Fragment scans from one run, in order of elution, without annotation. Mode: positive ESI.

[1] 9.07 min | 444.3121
444.3086 100
396.3304 22
442.3076 22
423.3456 21
135.1026 19
158.9592 19
309.0286 19
359.3010 19
381.2736 19
375.2314 18

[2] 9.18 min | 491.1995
209.1109 100
224.1355 29
379.0652 27
289.0893 27
291.0465 19
266.9367 16
381.2765 16
111.0059 15
112.9708 15
226.9508 15

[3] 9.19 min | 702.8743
226.9504 100
362.9232 38
294.9396 29
227.9588 22
393.3002 22
216.0569 18
161.1265 16
438.5124 15
361.3174 14
427.0996 14

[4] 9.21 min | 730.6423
393.2969 100
394.3021 33
395.3062 6
413.2664 5
226.9474 5
311.2754 4
349.2732 4
713.4474 4
519.2961 4
237.1705 4

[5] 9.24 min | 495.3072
495.3009 100
158.9615 17
140.9571 11
226.9479 10
493.3255 10
189.0207 10
371.1562 9
382.2964 9
239.2131 9
352.2850 9

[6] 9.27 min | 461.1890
349.0592 100
236.9283 43
237.9329 36
350.0568 18
270.2802 18
146.9557 17
417.3343 17
231.1189 14
150.1272 13
347.0924 13

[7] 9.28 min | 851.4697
461.1830 100
463.1787 21
349.0530 11
173.0799 11
413.2679 9
462.1801 9
513.3120 9
472.9270 9
540.8941 9
509.2304 8

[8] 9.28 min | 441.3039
438.4976 100
439.5066 58
168.9436 24
123.0386 14
181.0426 12
267.2361 12
140.9284 11
167.0588 11
139.0343 11
151.1164 11

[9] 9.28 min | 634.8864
226.9512 100
158.9624 23
362.9275 18
161.1316 8
133.1065 7
171.1113 7
253.1949 7
278.2794 7
210.1766 7
397.3127 7

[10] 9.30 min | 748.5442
748.5366 100
336.9281 46
200.9489 43
393.2920 38
158.9639 25
745.4876 23
184.0732 18
567.9075 18
226.9438 18
412.2113 18

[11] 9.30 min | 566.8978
226.9509 100
158.9639 42
209.1271 17
189.1260 15
137.1014 12
216.9209 11
173.1286 10
234.1393 10
501.3794 10
183.1205 10

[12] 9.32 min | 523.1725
224.1365 100
209.1125 55
225.1396 25
113.0228 11
242.1497 8
256.1278 7
210.1135 7
521.3337 6
288.0818 5
227.1245 4

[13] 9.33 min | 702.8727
226.9481 100
362.9283 24
158.9599 15
601.4749 10
182.0804 10
294.9393 10
633.1685 9
430.9091 9
524.3732 9
170.9630 8

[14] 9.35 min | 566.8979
226.9503 100
158.9630 28
145.1023 24
133.0995 23
338.2579 18
430.3223 16
284.2917 15
171.1126 14
265.1904 13
283.2037 13

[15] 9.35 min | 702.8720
226.9499 100
362.9290 37
430.9120 24
158.9624 17
294.9402 13
273.1540 9
227.9551 9
121.0993 8
551.3120 8
585.4804 8

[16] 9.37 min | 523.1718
224.1353 100
209.1115 20
225.1390 14
113.0194 13
179.0961 10
288.0728 10
288.0950 9
256.1218 9
183.0933 8
230.0992 8

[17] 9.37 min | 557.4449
158.9619 100
428.2046 69
452.7755 66
217.9203 63
218.9204 63
207.1683 58
357.0648 57
354.2461 56
554.3698 54
352.2299 53

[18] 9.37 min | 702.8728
226.9482 100
362.9240 37
158.9639 25
227.9572 15
294.9363 15
430.9048 12
431.2617 11
430.9436 10
325.1679 8
383.1578 8

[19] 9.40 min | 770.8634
226.9500 100
362.9243 90
430.9118 58
294.9355 37
431.9172 22
158.9633 22
381.2830 16
397.1764 15
351.2750 14
173.1211 14

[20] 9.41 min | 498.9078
158.9627 100
226.9494 42
207.9926 11
200.0033 10
198.0037 8
232.9290 8
148.9544 8
192.9617 8
496.2946 8
135.9829 7

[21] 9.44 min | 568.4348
226.9487 100
158.9622 36
217.1590 23
119.0839 23
476.3548 22
171.1153 19
105.0679 17
209.1293 16
203.1422 13
123.1177 13

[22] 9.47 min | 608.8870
200.9489 100
336.9211 33
265.9637 19
160.1395 15
158.9618 14
606.6563 14
107.0860 13
205.1623 13
129.9855 13
337.2649 13

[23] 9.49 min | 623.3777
623.3700 100
353.2051 28
200.9489 27
349.1823 18
226.9472 17
621.4218 17
264.9276 16
328.3279 16
341.1592 15
336.9341 15

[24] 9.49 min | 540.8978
200.9499 100
158.9626 18
129.9929 12
495.3407 11
499.1440 11
228.0789 11
471.3259 11
465.3994 11
201.9550 11
264.2704 10

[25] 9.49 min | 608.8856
200.9504 100
201.9489 30
226.9677 28
336.9377 22
291.1706 21
190.9017 20
197.9724 19
242.9299 19
430.9372 18
265.9685 18

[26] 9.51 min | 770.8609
362.9272 100
226.9501 94
430.9100 60
158.9629 53
294.9426 37
184.0679 22
569.3621 21
497.3883 19
752.8561 18
768.6210 18

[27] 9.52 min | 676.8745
200.9499 100
336.9242 36
226.9495 27
430.9120 24
341.2076 24
336.9724 17
269.9599 17
466.5344 17
469.3069 14
355.1854 14

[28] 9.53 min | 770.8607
362.9258 100
226.9506 85
430.9128 52
123.0391 19
294.9400 19
158.9670 18
336.9293 18
636.4553 18
582.9139 17
227.9586 17

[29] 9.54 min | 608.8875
200.9503 100
226.9516 20
336.9276 19
158.9637 19
187.1540 17
287.2459 14
355.2690 14
362.2995 14
202.9552 13
369.3339 13

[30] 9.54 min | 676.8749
336.9261 100
472.9080 49
404.9101 43
226.9501 32
363.9303 27
430.9228 27
504.3713 25
540.8710 23
336.7055 22
541.1093 21

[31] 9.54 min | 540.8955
200.9512 100
226.9513 29
538.6091 21
158.9605 12
186.1371 12
282.2822 12
242.0723 12
268.9414 12
539.3699 12
276.1764 11

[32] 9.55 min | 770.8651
226.9507 100
362.9280 77
430.9167 44
294.9375 10
228.9598 9
376.9385 8
421.2365 8
158.9597 8
285.1756 8
379.8886 8

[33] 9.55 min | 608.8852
200.9517 100
226.9523 23
336.9254 22
158.9613 18
201.9593 14
365.1771 14
268.9417 14
378.9233 14
401.3236 12
361.8417 12

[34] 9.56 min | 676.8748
336.9244 100
404.9157 70
472.9016 54
226.9469 43
200.9515 21
277.3289 20
278.1315 18
405.9035 17
158.9672 16
243.9402 16

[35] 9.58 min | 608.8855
200.9488 100
336.9274 44
226.9495 32
339.2799 15
105.0717 14
158.9649 12
201.9597 11
242.9236 11
590.3057 11
268.9442 11

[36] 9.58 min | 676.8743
200.9507 100
336.9240 73
226.9525 38
158.9618 24
418.2659 16
268.9370 16
268.9664 15
404.9197 14
266.9693 14
560.2969 14

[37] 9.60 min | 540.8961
200.9528 100
226.9576 32
129.9862 27
336.9268 18
538.6257 18
506.8125 16
201.9559 15
525.5311 15
259.1162 15
264.2738 14

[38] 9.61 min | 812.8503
226.9491 100
472.8993 43
745.4818 30
362.9228 27
336.9208 25
413.2784 24
174.9411 21
269.1230 21
394.3034 21
378.9013 20

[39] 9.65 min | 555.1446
224.1374 100
209.1102 31
200.9483 26
225.1376 20
226.9476 16
469.3092 15
256.1267 14
417.7600 13
197.1132 11
290.0401 11

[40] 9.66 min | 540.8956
200.9489 100
226.9541 15
538.5889 15
250.8844 14
265.9657 12
408.8950 12
173.0767 12
291.8937 11
295.0918 11
357.2724 11

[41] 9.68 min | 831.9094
466.5340 100
467.5370 33
468.5427 10
362.9203 6
226.9486 6
470.3772 3

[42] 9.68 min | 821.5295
821.5187 100
226.9494 18
336.9276 10
362.9339 9
455.1703 9
200.9637 9
764.5110 8
265.9627 8
592.4073 8
443.3130 8

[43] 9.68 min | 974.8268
362.9236 100
566.8920 56
498.9057 49
430.9209 40
702.8728 39
634.8880 38
466.5226 38
226.9526 34
555.1421 24
519.2753 23

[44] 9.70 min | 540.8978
200.9510 100
538.6019 40
226.9512 37
252.8787 17
537.6181 15
173.0750 15
361.1100 15
129.9847 15
471.3443 14
538.7816 14

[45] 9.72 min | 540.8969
200.9509 100
158.9619 24
129.9839 17
336.9282 16
248.2347 11
378.9212 11
123.1136 11
351.2276 10
86.9676 10
317.3149 10

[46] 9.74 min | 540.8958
200.9494 100
197.9740 16
159.9625 14
202.9569 14
537.5821 14
158.9590 13
226.9485 13
269.0705 13
129.9859 13
173.1582 13

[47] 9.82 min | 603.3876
603.3853 100
226.9496 82
535.3398 59
158.9650 38
362.9368 25
265.9599 25
129.9928 21
133.1026 20
536.3351 19
268.2927 18

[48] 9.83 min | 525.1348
522.6002 100
523.6026 54
113.9763 43
461.1800 27
230.9264 23
129.9892 21
260.0635 21
123.0393 20
522.4270 20
455.3259 19

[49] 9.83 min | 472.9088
200.9493 100
158.9675 33
471.3288 21
165.0873 19
399.0423 18
129.9869 18
359.2115 16
132.9832 15
297.2487 15
197.9736 13

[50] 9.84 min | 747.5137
747.5086 100
200.9510 61
226.9499 55
336.9255 53
472.9094 40
404.9091 27
320.9467 22
159.1127 21
184.0740 20
489.2279 20

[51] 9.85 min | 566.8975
226.9507 100
158.9626 40
228.9550 12
298.9251 6
161.0868 6
136.1225 5
315.9422 5
161.1297 5
362.9229 5
201.1277 5

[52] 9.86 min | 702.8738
226.9508 100
362.9277 31
158.9636 16
294.9378 15
569.4486 7
227.9558 7
363.9348 7
430.9135 5
165.0462 5
202.1508 4

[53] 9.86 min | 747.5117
336.9301 100
226.9545 94
200.9532 82
362.9303 62
530.8528 42
201.9568 40
615.2756 39
447.9015 39
495.3032 39
121.0647 36

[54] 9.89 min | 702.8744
226.9494 100
362.9273 67
430.9178 23
158.9647 17
294.9394 15
295.9478 8
669.9744 7
129.9838 7
695.5535 7
637.4163 6

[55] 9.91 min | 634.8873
226.9484 100
362.9236 16
158.9615 15
569.4466 9
294.9349 7
430.9076 7
200.9510 5
207.0910 5
161.0222 5
164.9169 5

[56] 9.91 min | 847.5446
226.9458 100
158.9612 63
294.9352 55
430.9094 36
391.2920 35
453.1667 35
422.8881 31
243.9424 30
670.9046 30
216.9203 28

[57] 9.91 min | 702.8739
430.9109 100
362.9251 82
226.9471 49
498.9001 30
294.9342 20
431.9230 15
566.8960 9
158.9680 8
632.5343 8
520.5447 8

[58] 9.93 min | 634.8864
226.9496 100
158.9620 25
362.9261 11
227.9586 8
294.9393 6
570.4995 5
430.9065 5
350.9330 4
164.9209 4
208.1014 4

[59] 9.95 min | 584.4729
584.4696 100
158.9664 25
224.1392 16
226.9520 14
289.0880 12
150.1274 12
288.0819 11
244.9488 9
243.9436 9
354.7000 7

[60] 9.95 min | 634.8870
226.9514 100
362.9283 19
158.9640 14
164.9172 6
294.9288 5
569.4489 5
632.4268 5
363.9286 5
430.9203 4
95.0852 4

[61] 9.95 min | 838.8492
362.9290 100
430.9179 88
226.9520 81
498.9016 33
158.9607 28
363.9330 26
431.9229 24
634.8669 20
500.9236 18
466.5378 14

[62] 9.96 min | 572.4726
572.4694 100
158.9642 29
435.3216 21
569.4138 20
370.1654 20
294.9410 19
178.1261 19
203.1799 19
393.2900 19
553.3878 18

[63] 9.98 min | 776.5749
776.5673 100
773.5242 62
774.5248 29
226.9534 28
447.9110 10
417.2962 8
409.3175 7
227.9543 7
218.9258 7
508.2729 6

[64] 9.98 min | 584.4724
584.4696 100
158.9653 72
226.9491 54
174.9370 30
129.9870 27
175.9493 21
569.5956 20
106.9513 19
519.2708 18
242.9468 18

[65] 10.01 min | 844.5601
773.5233 100
774.5243 60
775.5266 30
777.5732 18
776.5552 17
485.3659 10
226.9561 9
709.8386 7
795.4929 7
158.9636 7

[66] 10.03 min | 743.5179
743.5120 100
200.9515 94
265.9665 62
404.9135 54
226.9539 42
336.9262 38
404.9442 20
514.9124 19
294.9427 19
480.5535 18

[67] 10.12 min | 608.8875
200.9517 100
226.9516 29
265.9589 15
182.9679 12
270.9648 12
213.0459 12
336.9156 12
498.2741 11
110.0958 11
605.4944 11

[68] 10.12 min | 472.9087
200.9506 100
270.9746 29
197.9748 22
158.9607 14
226.9503 14
320.2648 14
318.0959 13
471.2395 13
268.9374 13
201.9494 13

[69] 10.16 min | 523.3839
521.3976 100
520.3946 84
520.5823 45
491.4012 39
200.9581 38
177.0000 38
345.1587 36
95.0881 35
297.1709 31
347.2250 31

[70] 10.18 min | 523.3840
521.3962 100
219.0561 86
286.3033 84
242.9225 75
491.3482 71
121.0616 69
242.1601 69
433.3146 65
494.1483 65
464.5033 64

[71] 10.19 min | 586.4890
226.9497 100
197.9718 65
200.9464 57
151.1476 39
459.3168 34
584.3996 33
240.1851 32
517.3669 32
171.1210 31
243.9490 31

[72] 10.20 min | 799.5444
226.9493 100
394.2228 67
413.2646 52
605.4020 52
227.9669 49
446.8918 49
638.8925 49
259.9199 47
407.2784 47
764.4788 47

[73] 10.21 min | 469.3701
466.5347 100
467.5322 95
200.9524 50
333.2425 25
322.1287 22
329.1657 22
467.3724 22
177.0906 21
243.2888 21
295.1464 21

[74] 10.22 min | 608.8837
200.9492 100
336.9239 39
226.9526 36
129.9880 20
205.1122 19
265.9775 16
591.5809 14
606.3797 14
158.9758 13
357.1932 12

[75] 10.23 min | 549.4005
461.3592 100
323.1913 88
142.9388 84
427.2144 82
547.3801 79
151.1309 75
215.1829 74
129.9838 72
453.3830 72
283.2110 71

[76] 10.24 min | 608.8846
200.9502 100
606.3931 38
605.3801 25
158.9622 20
226.9490 18
336.9266 14
257.1175 13
308.8856 13
174.9278 13
243.9405 12

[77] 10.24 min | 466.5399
226.9524 100
135.0027 64
129.9871 30
201.1351 30
165.9209 30
353.1508 29
321.2049 28
367.0864 27
367.3534 26
392.2388 25

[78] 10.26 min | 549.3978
549.3964 100
313.1845 50
105.0720 33
480.4146 33
479.4091 28
518.3400 20
149.9912 20
148.9814 16
325.2209 15
261.1618 15

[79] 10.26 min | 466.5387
466.5376 100
242.2839 17
129.9912 14
158.9655 12
208.0734 10
169.0510 10
223.0910 9
197.1285 8
335.1877 8
137.0924 8

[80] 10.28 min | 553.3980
313.1804 100
314.1812 22
553.3918 22
263.1960 9
158.9612 6
550.6439 6
315.1796 5
550.8506 4
202.1731 4
225.0928 4

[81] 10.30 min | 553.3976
313.1771 100
314.1832 24
315.1762 12
263.1989 10
226.9462 9
551.6455 7
362.9268 6
68.0445 6
223.1405 5
331.0634 5

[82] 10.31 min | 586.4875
586.4803 100
226.9520 10
243.9406 6
166.0825 5
401.2932 5
235.1449 5
556.3368 5
209.1303 4
242.9171 4
249.1605 4

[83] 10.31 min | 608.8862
200.9514 100
158.9623 41
226.9523 28
385.2989 20
336.9271 15
212.1052 13
150.1319 12
142.9412 12
197.1332 12
283.2585 12

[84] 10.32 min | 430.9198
165.0894 100
158.9609 44
177.0884 31
163.1102 29
191.1038 27
149.0940 25
226.9465 25
205.1217 18
219.1347 18
173.1305 15

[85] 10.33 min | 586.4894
226.9515 100
90.9797 62
171.1160 61
269.2267 54
107.9674 52
231.1333 52
158.9659 51
183.1152 51
129.9835 50
415.3026 50

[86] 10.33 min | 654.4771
586.4780 100
226.9485 68
587.4819 55
588.4818 21
158.9633 15
375.2757 15
321.1794 14
242.9292 14
522.3636 13
265.9544 13

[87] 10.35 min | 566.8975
226.9487 100
158.9637 22
262.2512 16
280.2636 10
209.1269 8
263.2558 8
266.2439 7
341.1041 6
201.1573 6
498.4570 6

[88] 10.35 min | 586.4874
226.9477 100
243.9461 76
255.1676 52
265.9655 52
157.0994 51
209.1470 50
520.4728 49
525.4473 48
542.2956 48
169.1250 48

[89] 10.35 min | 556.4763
556.4681 100
216.9241 17
226.9485 16
158.9641 8
532.6846 8
253.1908 8
134.0536 6
200.9569 6
554.5848 6
215.1678 6

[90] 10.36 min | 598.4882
598.4811 100
226.9487 44
158.9608 43
216.9239 25
200.9497 22
294.9390 21
362.9236 21
314.2159 15
532.4183 14
331.2292 14

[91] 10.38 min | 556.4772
556.4707 100
216.9207 40
554.4098 27
136.1083 17
313.1749 16
218.9199 14
145.9650 14
216.8860 12
226.9485 12
424.3328 12

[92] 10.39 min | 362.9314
158.9622 100
226.9464 74
234.1300 55
90.9789 47
159.9666 44
213.0165 32
261.1963 32
191.8875 31
235.0902 26
271.0889 24

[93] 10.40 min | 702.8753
226.9502 100
362.9256 15
158.9605 13
363.9330 8
227.9522 8
431.9172 7
430.9092 6
461.1973 6
294.9388 6
90.9751 5

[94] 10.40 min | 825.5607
226.9501 100
421.9003 53
431.1689 53
362.9243 47
540.9079 47
265.9654 44
363.9211 42
273.1835 41
494.5622 41
150.1272 40

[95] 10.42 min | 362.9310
158.9640 100
226.9480 90
90.9743 29
344.2267 28
93.0688 27
117.0638 26
129.9855 24
251.0826 23
361.0434 23
230.0509 22

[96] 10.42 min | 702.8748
226.9496 100
362.9223 29
430.9117 19
227.9495 10
158.9673 8
150.1277 8
498.8885 7
494.5608 7
421.9146 6
158.9874 5

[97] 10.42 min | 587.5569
119.0835 100
499.3507 77
336.9133 61
584.3846 54
150.1362 53
429.2968 53
158.9610 53
525.1272 51
584.8755 50
135.0808 49

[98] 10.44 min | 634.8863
226.9494 100
294.9337 13
158.9619 10
362.9274 9
227.9559 7
249.1581 5
592.4292 5
430.9102 5
591.4057 4
90.9787 4

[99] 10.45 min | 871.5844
594.2784 100
593.2741 75
226.9484 65
158.9638 35
800.5336 33
362.9272 33
867.5222 29
624.8118 28
498.9182 26
605.3995 24

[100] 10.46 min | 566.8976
226.9505 100
158.9620 26
227.9565 13
294.9373 7
564.3835 4
400.3102 4
565.3563 4
299.3002 4
429.0441 4
121.1013 4

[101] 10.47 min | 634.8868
226.9510 100
158.9626 28
362.9301 16
227.9466 9
632.4736 6
567.4814 6
569.3909 6
294.9359 5
591.4292 5
592.4751 5

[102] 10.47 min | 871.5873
593.2783 100
226.9509 88
158.9628 57
594.2724 48
592.2460 33
595.2833 32
430.9123 32
362.9229 31
533.2573 31
532.8575 28

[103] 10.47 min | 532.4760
532.4696 100
226.9481 23
158.9635 21
470.3642 15
529.4331 13
239.9614 13
503.2445 13
158.9892 12
482.4051 12
223.1501 12

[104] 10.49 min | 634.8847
226.9505 100
158.9623 30
362.9278 11
591.4255 8
227.9609 7
294.9386 6
430.9169 5
575.3416 4
225.0860 4
209.1169 4

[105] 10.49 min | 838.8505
430.9155 100
362.9269 81
226.9503 77
498.9060 44
566.8911 34
775.5277 18
431.9229 18
294.9354 17
836.7828 16
836.6190 15

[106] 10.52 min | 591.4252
591.4215 100
500.3658 21
589.4092 18
589.5556 18
588.5634 15
226.9523 12
499.3545 11
485.3363 8
309.2535 8
385.1976 7

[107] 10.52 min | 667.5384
226.9514 100
600.5054 60
667.5353 48
158.9667 24
430.9152 21
599.4658 20
369.2349 19
435.3925 19
259.1048 18
575.4952 16

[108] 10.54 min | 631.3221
631.3170 100
194.1275 92
226.9516 52
225.0917 50
240.1151 34
396.2287 25
285.1118 21
367.1928 17
519.1964 15
284.1049 13

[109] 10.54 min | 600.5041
600.5006 100
226.9476 80
158.9617 16
347.2056 13
266.9806 12
337.1627 12
496.8378 12
463.3509 11
260.9406 11
294.9509 11

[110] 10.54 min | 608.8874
200.9508 100
226.9498 40
162.1117 18
336.9284 17
516.3593 15
606.4676 14
180.9392 14
228.9499 14
221.1013 14
243.9454 14

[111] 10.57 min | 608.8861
200.9523 100
226.9505 66
158.9620 23
265.9600 17
259.1596 12
336.9382 12
102.9857 12
136.0440 12
420.8694 12
339.0769 11

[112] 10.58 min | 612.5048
200.9512 100
226.9525 100
609.4275 65
150.1273 64
270.9763 61
158.9627 60
189.0531 49
610.4435 46
421.7290 44
542.3813 43

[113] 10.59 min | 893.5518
226.9478 100
624.8729 91
430.9169 82
496.5678 81
495.5674 76
631.3073 76
615.2596 65
158.9640 57
494.5582 54
362.9187 53

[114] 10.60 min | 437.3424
437.3366 100
397.2420 10
166.9587 9
235.1456 8
158.9691 8
302.2265 8
150.1250 8
167.0282 8
399.1721 8
133.0998 7

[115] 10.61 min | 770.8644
226.9503 100
362.9256 55
430.9120 51
158.9620 18
227.9496 18
498.9009 15
437.3375 14
566.8954 13
259.1359 12
234.0573 12

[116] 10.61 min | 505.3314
437.3368 100
438.3417 49
503.2826 12
439.3446 12
148.0692 8
189.0889 8
128.9561 8
440.3302 8
219.1485 8
505.3350 8

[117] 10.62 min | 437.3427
418.3264 100
393.3570 96
216.9476 85
369.2706 85
153.0780 75
375.3115 75
434.1088 75
187.1186 74
226.9816 74
316.2016 71

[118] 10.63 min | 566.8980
226.9862 100
158.9884 34
227.9918 9
294.9926 8
335.3218 6
564.5195 5
437.4088 5
301.2660 5
337.2197 4
119.1025 4

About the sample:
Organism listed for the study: Scleractinia
Acquired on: maXis
Preparation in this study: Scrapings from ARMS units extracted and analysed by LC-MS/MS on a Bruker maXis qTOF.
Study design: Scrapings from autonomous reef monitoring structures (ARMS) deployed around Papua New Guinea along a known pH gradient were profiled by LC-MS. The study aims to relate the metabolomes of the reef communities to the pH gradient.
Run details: setting: coral reef with pH gradient, Papua New Guinea; material: ARMS unit scrapings; method: maXis qTOF LC-MS
Dataset: Papua New Guinea pH gradient ARMS
Keywords: marine, coral, ARMS
